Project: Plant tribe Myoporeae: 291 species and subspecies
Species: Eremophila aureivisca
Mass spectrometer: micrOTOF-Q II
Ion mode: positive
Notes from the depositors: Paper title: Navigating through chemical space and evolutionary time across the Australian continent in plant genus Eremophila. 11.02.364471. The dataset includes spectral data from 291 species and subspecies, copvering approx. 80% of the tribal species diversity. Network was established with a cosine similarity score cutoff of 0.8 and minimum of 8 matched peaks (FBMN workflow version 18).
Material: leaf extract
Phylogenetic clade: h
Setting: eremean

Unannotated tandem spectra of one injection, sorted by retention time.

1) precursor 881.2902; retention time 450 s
Mass	103.056	119.044	121.063	131.048	132.058	149.060	150.064	251.136	257.211	275.089	276.087	279.093	280.095	293.103	297.108	303.087	305.105	319.084	423.144	424.148	441.150	442.147	565.706	571.182	589.205	590.242	715.237	716.317
intensity	7	7	19	100	7	76	12	6	7	26	7	12	7	29	15	9	7	6	50	16	21	7	7	11	28	12	9	6

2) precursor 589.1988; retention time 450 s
Mass	93.071	103.055	121.064	122.067	127.037	131.050	132.054	133.062	147.044	149.060	150.067	251.109	253.083	279.113	293.091	297.112
intensity	11	29	36	6	4	100	16	5	4	62	7	7	4	5	5	9

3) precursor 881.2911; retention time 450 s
Mass	103.053	121.065	127.036	129.077	131.050	132.054	149.060	149.097	150.066	275.092	279.103	280.101	293.104	297.117	303.083	321.096	388.284	397.130	423.143	424.147	441.147	442.171	571.204	572.190	589.213	590.214	625.604	715.266
intensity	9	6	8	6	100	7	91	10	7	17	16	6	22	9	21	18	6	6	54	17	32	10	17	9	26	14	8	13

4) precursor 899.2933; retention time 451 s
Mass	103.054	121.063	131.049	132.052	133.047	149.058	159.091	251.101	257.072	275.085	276.120	285.113	293.101	294.104	295.094	297.121	298.115	303.090	303.140	423.146	441.155	442.163	459.163	571.167	589.214	595.229
intensity	6	7	100	14	7	49	5	6	6	9	5	6	95	15	5	18	7	14	6	18	31	14	6	6	14	5

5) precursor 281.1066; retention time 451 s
Mass	79.053	103.051	105.070	133.065	134.067
intensity	5	6	27	100	11

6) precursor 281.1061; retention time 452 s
Mass	79.053	103.052	105.069	131.048	133.065	134.069
intensity	8	5	41	4	100	12

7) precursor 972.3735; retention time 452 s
Mass	131.050	133.064	149.058	177.051	281.118	282.125	283.118	293.102	294.106	295.121	299.124	311.113	312.117	441.147	442.162	461.183	494.201	495.198	496.215	497.211
intensity	7	9	11	4	92	20	5	100	20	4	8	43	8	7	6	9	14	7	13	9

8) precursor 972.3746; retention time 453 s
Mass	133.066	149.062	281.118	282.118	293.101	294.103	299.131	311.111	316.157	339.112	461.181	494.204	496.219
intensity	6	5	100	18	33	7	6	19	4	5	5	6	10

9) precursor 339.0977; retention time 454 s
Mass	81.030	105.071	109.028	111.094	131.085	137.052	145.030	145.092	145.131	146.030	147.085	151.076	161.101	177.057	177.123	178.060	178.140	199.157	321.093
intensity	10	6	7	6	7	6	19	6	7	6	6	6	9	100	11	11	6	7	6

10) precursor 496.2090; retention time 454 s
Mass	105.071	131.050	133.064	134.069	177.052	281.118	282.115	293.097
intensity	10	16	100	5	11	27	6	8

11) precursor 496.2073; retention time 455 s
Mass	105.069	131.050	133.065	134.071	177.056	281.116	282.119	293.096
intensity	7	12	100	12	11	48	10	6

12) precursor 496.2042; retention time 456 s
Mass	105.069	131.049	132.052	133.065	134.067	177.057	281.118	282.122
intensity	6	15	5	100	12	11	31	6

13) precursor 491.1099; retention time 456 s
Mass	131.049	149.060	177.054	177.189	287.054	288.059	293.104
intensity	23	6	16	4	100	22	7

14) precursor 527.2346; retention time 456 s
Mass	93.070	123.125	125.102	128.068	131.051	135.115	147.052	167.070	177.055	177.132	178.065	321.092	339.106	489.322
intensity	9	5	7	5	10	6	6	7	100	6	15	6	7	6

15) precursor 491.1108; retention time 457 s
Mass	131.053	149.060	177.057	287.055	288.053	293.105
intensity	15	4	7	100	18	9

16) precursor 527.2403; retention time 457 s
Mass	121.094	131.049	145.021	150.070	153.122	177.055	178.062	241.172	329.165	339.105
intensity	6	10	8	5	5	100	11	7	6	16

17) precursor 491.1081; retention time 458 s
Mass	131.052	177.055	287.054	288.058
intensity	9	15	100	18

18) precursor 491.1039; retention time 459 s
Mass	93.062	131.047	177.061	187.093	287.056	288.057	288.140	293.103
intensity	4	19	4	6	100	18	5	6

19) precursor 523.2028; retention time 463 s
Mass	131.048	149.062	163.040	177.055	178.059	293.101	321.099	339.101
intensity	5	8	6	100	14	5	4	12

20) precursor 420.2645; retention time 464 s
Mass	91.054	133.128	135.121	145.100	146.119	147.113	163.110	191.106	192.113	209.120	210.130	212.164	213.167	337.191
intensity	16	4	4	13	4	8	10	100	20	5	6	43	7	4

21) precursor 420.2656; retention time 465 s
Mass	83.060	91.055	92.070	107.090	109.107	119.084	135.116	145.042	145.102	146.106	147.117	149.062	163.117	173.099	191.109	192.108	192.144	209.136	212.167	335.224	415.004	420.269
intensity	6	13	5	4	5	4	5	4	16	5	5	8	17	12	100	32	5	7	41	5	6	30

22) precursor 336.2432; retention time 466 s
Mass	67.055	69.070	79.054	81.072	91.054	93.068	95.085	105.069	107.085	109.101	111.117	121.100	131.086	133.102	135.117	136.124	145.100	149.062	149.131	163.149	177.055	177.093	177.161	179.110	191.108	255.211	301.216	318.244
intensity	11	20	13	20	19	14	18	15	23	100	20	28	11	28	80	13	13	26	28	27	14	11	19	14	16	11	22	14

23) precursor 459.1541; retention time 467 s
Mass	79.055	91.054	93.069	103.055	121.065	122.070	131.049	132.056	149.060	150.062	177.053
intensity	4	5	16	48	100	7	55	7	61	9	5

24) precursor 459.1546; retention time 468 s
Mass	77.039	79.056	93.070	103.054	121.065	122.067	131.049	132.051	149.059	150.064
intensity	4	5	20	47	100	9	54	5	68	5

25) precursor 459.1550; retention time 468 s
Mass	79.054	91.054	93.070	103.054	121.065	122.068	131.049	132.053	149.060	150.063
intensity	5	4	20	46	100	9	52	5	64	6

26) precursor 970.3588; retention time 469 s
Mass	149.059	279.102	280.112	297.111	298.118	441.170	459.165	460.168	494.201	495.212	495.283
intensity	14	19	5	100	19	4	97	27	20	9	4

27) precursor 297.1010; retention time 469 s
Mass	77.039	79.055	81.033	91.055	93.070	94.070	94.118	103.053	104.060	105.046	121.066	122.071	131.049	132.050	149.060
intensity	38	15	6	50	65	6	4	99	4	5	94	9	100	6	11

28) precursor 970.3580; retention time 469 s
Mass	131.048	149.060	279.103	297.113	298.115	441.162	459.164	460.171	494.203	495.212
intensity	4	11	22	77	21	4	100	24	26	8

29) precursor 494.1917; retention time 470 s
Mass	91.056	93.069	103.055	121.066	122.066	131.049	132.052	149.059	150.065	279.103	280.104	297.111
intensity	5	11	34	63	9	83	7	100	9	33	6	11

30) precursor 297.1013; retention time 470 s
Mass	77.040	79.056	81.035	91.054	93.070	94.074	103.055	104.057	105.047	121.064	122.067	131.049	132.056	149.061
intensity	27	9	4	29	57	5	85	8	5	100	8	92	7	15

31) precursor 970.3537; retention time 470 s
Mass	131.047	149.060	279.101	280.107	297.111	298.116	459.164	460.168	461.165	494.202	495.213
intensity	6	14	23	4	92	15	100	30	6	25	9

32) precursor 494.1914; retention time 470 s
Mass	79.053	91.051	93.070	103.054	121.064	122.068	131.050	132.055	149.060	150.064	279.101	280.103	297.111
intensity	5	4	15	29	63	8	71	8	100	10	30	8	7

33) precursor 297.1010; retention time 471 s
Mass	77.039	79.056	91.054	93.070	94.071	95.046	103.054	104.058	121.065	122.068	131.050	132.053	149.062
intensity	24	17	37	91	7	8	100	9	93	7	75	9	12

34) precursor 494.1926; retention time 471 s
Mass	79.054	93.069	103.054	104.057	121.065	122.067	131.049	132.053	149.061	150.066	279.101	280.102	297.108
intensity	4	10	45	5	69	5	88	8	100	8	38	5	13

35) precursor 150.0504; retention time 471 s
Mass	65.039	77.038	78.042	79.054	81.031	91.054	92.060	93.067	94.073	95.051	103.054	104.056	105.042	119.052	121.065	131.044
intensity	7	100	6	8	10	66	8	9	5	6	87	14	13	4	7	5

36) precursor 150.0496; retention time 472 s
Mass	54.933	65.039	77.038	78.043	79.052	81.032	91.056	92.058	93.070	95.052	102.050	103.054	104.054	131.050
intensity	5	6	100	4	5	7	63	7	12	6	4	75	6	6

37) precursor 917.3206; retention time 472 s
Mass	103.057	121.066	122.080	131.049	132.057	137.179	149.060	150.062	173.048	219.045	265.116	279.101	280.106	293.098	297.113	297.219	298.114	312.117	321.089	413.171	441.150	441.197	459.176	460.163	487.162
intensity	5	15	8	55	6	4	100	6	6	5	9	81	13	6	97	5	26	4	4	7	7	8	19	8	8

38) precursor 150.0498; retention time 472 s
Mass	65.037	77.039	78.042	79.058	81.032	91.054	93.068	94.074	95.049	103.054	104.059	105.044	121.064	131.044
intensity	9	100	15	6	5	50	15	4	10	67	6	16	5	6

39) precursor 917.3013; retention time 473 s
Mass	51.898	79.049	103.053	121.065	131.049	149.060	150.065	173.043	191.059	219.043	279.104	280.108	281.106	297.109	298.125	441.154	459.165	459.222	460.158	487.130
intensity	4	5	7	6	33	74	9	7	5	5	55	6	6	100	10	5	26	9	6	4

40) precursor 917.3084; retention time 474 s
Mass	103.057	121.066	131.050	149.060	150.066	191.058	275.097	279.104	280.104	293.097	297.110	298.119	299.105	303.133	413.146	441.158	459.162	459.225	460.164
intensity	6	12	36	88	7	4	5	48	21	4	100	12	5	4	4	6	26	9	6

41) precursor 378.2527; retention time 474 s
Mass	91.054	92.059	105.069	121.054	121.105	145.103	147.122	163.112	170.154	173.099	191.107	192.114	209.122	253.188	269.206	360.246
intensity	14	6	7	5	6	15	6	8	34	6	100	15	7	5	5	6

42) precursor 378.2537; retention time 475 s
Mass	91.053	135.041	145.102	163.110	170.153	171.175	173.103	191.107	192.105
intensity	11	6	17	9	30	5	7	100	13

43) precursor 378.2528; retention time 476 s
Mass	91.054	145.101	146.127	163.111	163.145	170.154	173.098	191.106	192.106
intensity	13	13	4	5	4	22	5	100	13

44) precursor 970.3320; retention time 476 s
Mass	149.061	279.101	280.099	297.112	298.114	459.165	460.166	461.168	494.200	495.198
intensity	15	19	5	100	19	98	30	5	27	6

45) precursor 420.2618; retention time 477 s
Mass	91.053	102.050	105.072	135.043	145.103	163.105	173.099	191.106	192.111	209.122	212.163	213.169
intensity	10	4	5	5	10	5	11	100	15	5	30	8

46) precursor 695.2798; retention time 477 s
Mass	97.029	131.053	167.034	168.041	177.054	178.059	207.139	225.150	245.086	273.079	291.086	292.088	309.096	310.097	339.102
intensity	26	4	100	5	83	6	24	5	8	7	95	16	32	7	5

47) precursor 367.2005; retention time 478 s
Mass	91.059	105.067	123.044	123.078	125.097	133.099	137.062	141.091	143.086	145.107	147.081	147.111	149.085	161.097	162.103	163.114	179.069	179.109	189.089	191.105	199.110	199.178	236.096	245.110	285.186	295.201	303.191	331.186
intensity	15	17	9	14	21	19	9	9	24	17	29	9	10	100	10	11	9	10	38	28	9	10	11	15	17	10	17	11

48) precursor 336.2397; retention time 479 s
Mass	67.052	69.070	81.069	91.054	93.069	95.087	105.070	107.085	109.101	111.118	121.107	123.122	131.084	133.101	135.117	145.103	147.086	149.059	149.135	159.115	161.096	163.147	177.050	177.163	191.102	255.209	301.215	318.244
intensity	13	12	27	21	23	30	23	33	100	29	11	12	11	46	72	15	11	34	23	13	17	17	15	19	15	15	16	13

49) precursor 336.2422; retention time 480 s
Mass	67.053	79.055	81.070	91.054	93.070	95.086	105.071	107.088	109.102	111.114	121.101	123.117	125.060	133.100	135.116	136.118	145.099	147.084	149.058	149.132	161.097	163.146	177.085	177.163	191.113	255.208	301.218	318.237
intensity	17	14	25	13	32	19	20	20	100	21	25	12	12	22	100	14	13	13	24	21	14	19	19	18	20	22	18	14

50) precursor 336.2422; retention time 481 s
Mass	67.052	69.070	81.069	91.054	93.068	95.085	105.069	107.086	109.101	111.118	121.100	123.043	133.102	135.115	143.086	145.105	147.077	147.119	149.060	149.132	151.077	161.094	163.149	177.160	191.106	255.209	301.211	318.245
intensity	21	16	23	13	27	15	15	48	100	18	19	14	34	91	13	13	11	18	26	31	17	13	14	14	18	19	21	19

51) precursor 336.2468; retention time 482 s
Mass	69.072	81.070	91.054	93.070	95.084	105.068	107.084	109.101	111.117	119.085	121.103	123.042	123.118	125.064	133.100	135.115	147.081	147.116	149.062	149.131	161.092	163.148	165.093	177.054	177.164	179.106	191.109	301.223
intensity	10	25	14	20	21	24	15	100	16	10	20	9	11	14	28	94	13	19	15	31	14	23	14	23	20	17	17	18
